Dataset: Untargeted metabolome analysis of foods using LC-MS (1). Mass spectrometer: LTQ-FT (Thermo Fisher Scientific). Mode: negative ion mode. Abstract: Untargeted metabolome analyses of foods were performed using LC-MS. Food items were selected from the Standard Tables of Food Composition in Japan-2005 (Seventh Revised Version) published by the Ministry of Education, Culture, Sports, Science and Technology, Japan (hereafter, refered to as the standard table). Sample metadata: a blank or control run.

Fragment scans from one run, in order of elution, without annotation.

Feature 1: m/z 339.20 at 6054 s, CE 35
(163.10,15)
(170.05,6)
(182.93,100)
(184.04,10)
(197.09,10)
(225.07,5)
(275.32,5)
(285.05,5)
(295.29,10)
(311.18,5)
(321.35,82)
(323.25,8)
(339.26,4)

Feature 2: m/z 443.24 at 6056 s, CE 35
(142.96,10)
(179.14,10)
(186.99,8)
(277.24,16)
(297.32,16)
(335.29,28)
(337.25,21)
(339.26,12)
(353.38,71)
(355.30,9)
(387.39,100)
(388.51,31)
(389.36,38)
(396.16,8)
(399.32,10)
(407.39,31)
(424.49,24)
(425.45,45)

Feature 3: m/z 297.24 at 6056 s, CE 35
(183.01,10)
(253.27,100)
(279.26,39)

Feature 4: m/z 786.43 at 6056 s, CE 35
(441.28,4)
(454.20,16)
(455.37,26)
(456.32,100)
(748.51,7)
(749.76,5)
(750.64,9)

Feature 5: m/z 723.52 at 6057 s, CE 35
(253.36,27)
(297.24,100)
(315.10,55)
(387.60,52)
(443.66,15)
(496.50,15)
(535.55,42)
(581.90,27)
(604.39,15)
(618.26,16)
(663.63,28)
(679.18,45)
(680.69,17)
(684.68,21)
(687.07,21)
(688.45,17)
(704.60,36)
(705.39,37)

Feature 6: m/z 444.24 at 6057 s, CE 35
(278.34,5)
(317.24,6)
(340.39,5)
(353.40,10)
(354.40,25)
(356.36,5)
(381.55,5)
(385.41,5)
(387.31,100)
(388.31,47)
(389.45,37)
(390.62,6)
(391.56,4)
(399.43,18)
(400.37,23)
(415.39,11)
(425.53,9)
(426.38,18)

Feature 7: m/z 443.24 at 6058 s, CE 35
(267.42,8)
(277.32,19)
(335.31,27)
(337.29,14)
(339.25,11)
(353.33,79)
(355.48,28)
(371.46,9)
(375.23,8)
(381.07,8)
(387.40,100)
(388.48,10)
(389.38,31)
(399.43,23)
(406.37,18)
(407.47,33)
(424.39,21)
(425.27,40)

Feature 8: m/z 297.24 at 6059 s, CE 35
(183.00,7)
(251.19,4)
(253.25,100)
(279.22,35)

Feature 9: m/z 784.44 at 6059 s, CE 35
(454.19,100)
(748.47,17)

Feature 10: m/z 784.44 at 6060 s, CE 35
(454.21,20)
(455.24,20)
(456.29,100)
(748.52,7)
(750.59,11)

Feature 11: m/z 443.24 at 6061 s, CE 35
(225.30,6)
(237.03,6)
(283.31,9)
(335.24,18)
(337.27,14)
(339.40,9)
(353.40,45)
(355.34,7)
(381.62,7)
(387.41,100)
(388.33,15)
(389.35,17)
(397.50,7)
(399.29,27)
(406.02,7)
(407.26,9)
(424.34,17)
(425.33,31)

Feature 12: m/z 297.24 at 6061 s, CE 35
(182.99,6)
(253.26,100)
(279.24,45)

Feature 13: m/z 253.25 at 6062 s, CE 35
(209.19,6)
(223.24,7)
(225.31,52)
(235.13,16)
(237.20,100)

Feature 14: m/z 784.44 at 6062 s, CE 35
(454.19,100)
(748.49,21)

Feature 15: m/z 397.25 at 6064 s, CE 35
(312.05,11)
(325.30,49)
(335.36,17)
(339.28,21)
(343.30,100)
(351.30,8)
(353.16,39)
(375.14,4)
(379.28,39)

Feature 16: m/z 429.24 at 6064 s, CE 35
(143.91,6)
(263.14,8)
(311.37,6)
(321.39,5)
(325.18,9)
(339.20,75)
(341.33,100)
(343.36,9)
(357.34,28)
(359.26,5)
(367.51,6)
(385.43,9)
(387.40,7)
(393.54,6)
(410.32,13)
(411.27,97)
(412.39,5)
(414.37,13)

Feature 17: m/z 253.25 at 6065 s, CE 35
(209.12,7)
(223.23,9)
(225.30,60)
(235.18,32)
(237.27,100)

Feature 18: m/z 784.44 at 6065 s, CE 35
(439.31,5)
(454.26,100)
(748.50,17)

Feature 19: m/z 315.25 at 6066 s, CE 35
(253.27,100)
(297.34,78)

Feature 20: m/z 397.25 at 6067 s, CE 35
(251.28,5)
(325.36,68)
(335.32,12)
(339.29,20)
(343.30,100)
(351.46,8)
(353.25,18)
(379.15,31)

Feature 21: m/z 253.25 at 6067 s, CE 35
(209.17,13)
(223.25,5)
(225.27,72)
(235.20,23)
(237.28,100)

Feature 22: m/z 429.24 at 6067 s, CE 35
(175.90,5)
(263.25,28)
(281.26,7)
(323.22,5)
(325.39,14)
(339.27,70)
(341.31,100)
(343.21,19)
(357.37,17)
(375.14,9)
(385.19,15)
(387.36,6)
(395.48,7)
(399.47,8)
(409.10,6)
(411.31,65)
(413.21,7)
(429.25,8)

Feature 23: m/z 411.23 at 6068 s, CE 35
(239.27,5)
(281.35,13)
(297.52,6)
(325.43,6)
(337.18,5)
(339.32,98)
(349.63,10)
(355.01,5)
(357.30,59)
(365.04,6)
(367.25,26)
(369.40,4)
(390.29,12)
(391.29,11)
(392.37,100)
(393.41,74)
(395.14,23)
(396.29,6)

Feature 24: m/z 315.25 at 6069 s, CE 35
(253.33,100)
(297.27,77)

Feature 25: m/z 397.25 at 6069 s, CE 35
(311.90,4)
(325.40,50)
(327.46,4)
(329.46,4)
(335.60,4)
(339.34,11)
(343.42,100)
(351.21,10)
(352.78,6)
(353.40,16)
(361.05,5)
(369.31,5)
(379.23,42)

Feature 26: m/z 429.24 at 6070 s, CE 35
(158.59,5)
(263.39,13)
(281.31,7)
(325.32,7)
(339.38,100)
(341.27,90)
(343.51,7)
(345.51,6)
(357.26,9)
(367.63,6)
(371.40,11)
(385.33,10)
(391.32,5)
(392.20,5)
(393.18,5)
(396.26,6)
(411.19,85)
(414.22,8)

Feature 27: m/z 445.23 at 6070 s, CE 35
(215.08,16)
(310.92,15)
(323.28,16)
(345.36,13)
(353.38,54)
(355.34,21)
(381.11,30)
(388.87,100)
(389.57,34)
(390.42,37)
(391.50,14)
(400.67,22)
(401.50,22)
(407.28,12)
(409.31,14)
(417.36,14)
(426.46,27)
(427.29,44)

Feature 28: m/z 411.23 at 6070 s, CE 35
(263.08,5)
(281.34,30)
(339.35,91)
(349.36,5)
(357.32,52)
(367.24,23)
(374.68,4)
(382.42,5)
(390.45,5)
(392.40,100)
(393.42,63)
(395.31,17)

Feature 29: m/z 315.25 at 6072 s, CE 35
(253.28,100)
(297.27,67)

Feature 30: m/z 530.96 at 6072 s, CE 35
(169.00,13)
(219.04,15)
(251.18,5)
(269.00,26)
(281.08,79)
(283.33,11)
(331.14,100)
(381.10,27)
(468.57,10)
(479.39,10)
(480.18,9)
(484.24,6)
(494.26,6)
(495.40,11)
(496.57,5)
(512.22,10)
(513.64,12)
(515.74,8)
